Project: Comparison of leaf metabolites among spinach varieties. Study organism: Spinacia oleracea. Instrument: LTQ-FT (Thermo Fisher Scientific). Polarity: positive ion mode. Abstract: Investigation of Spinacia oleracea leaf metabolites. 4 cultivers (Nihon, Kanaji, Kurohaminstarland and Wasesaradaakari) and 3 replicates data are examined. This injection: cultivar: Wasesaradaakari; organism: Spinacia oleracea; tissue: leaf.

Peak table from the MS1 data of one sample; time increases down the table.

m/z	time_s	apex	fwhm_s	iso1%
599.393	3195	8.7e4	18	38
599.409	3196	1.1e6	18	42
235.180	3196	2.5e5	31	-
766.548	3196	8.2e4	22	54
235.181	3202	2.2e5	7	-
378.035	3203	2.7e5	20	-
235.180	3212	2.3e5	16	17
583.415	3216	8.5e4	18	48
601.426	3216	6.7e4	14	52
376.038	3218	3.2e5	13	-
615.405	3218	6.8e4	20	43
236.184	3218	4.7e4	14	-
377.041	3230	5.0e4	61	10
378.035	3232	2.7e5	51	-
235.180	3232	2.5e5	78	19
380.032	3238	7.9e4	16	-
775.536	3258	4.7e4	33	-
613.483	3262	1.7e5	33	33
806.579	3268	6.8e4	39	51
792.563	3270	1.6e5	43	45
380.032	3272	7.3e4	17	-
376.038	3281	3.3e5	61	-
378.035	3281	2.9e5	15	-
236.184	3281	5.0e4	23	-
376.038	3290	3.1e5	11	-
1123.679	3290	1.1e5	36	68
380.032	3290	7.4e4	15	-
540.612	3304	1.5e5	32	8
235.180	3306	2.4e5	18	17
380.032	3306	1.3e5	18	17
379.038	3308	5.9e4	38	-
378.035	3316	4.7e5	34	13
379.038	3328	5.1e4	9	-
376.042	3328	4.9e4	21	-
235.181	3335	2.5e5	7	2
378.035	3337	4.8e5	26	-
235.180	3339	2.4e5	16	-
376.038	3352	5.7e5	101	15
380.032	3352	1.6e5	52	-
236.184	3352	5.1e4	9	-
810.402	3363	6.2e4	11	78
235.181	3365	3.2e5	17	2
379.039	3365	7.9e4	66	-
236.184	3365	6.0e4	33	-
380.032	3372	1.1e5	9	-
376.042	3387	4.9e4	6	-
377.041	3396	7.7e4	28	-
236.184	3396	5.4e4	22	-
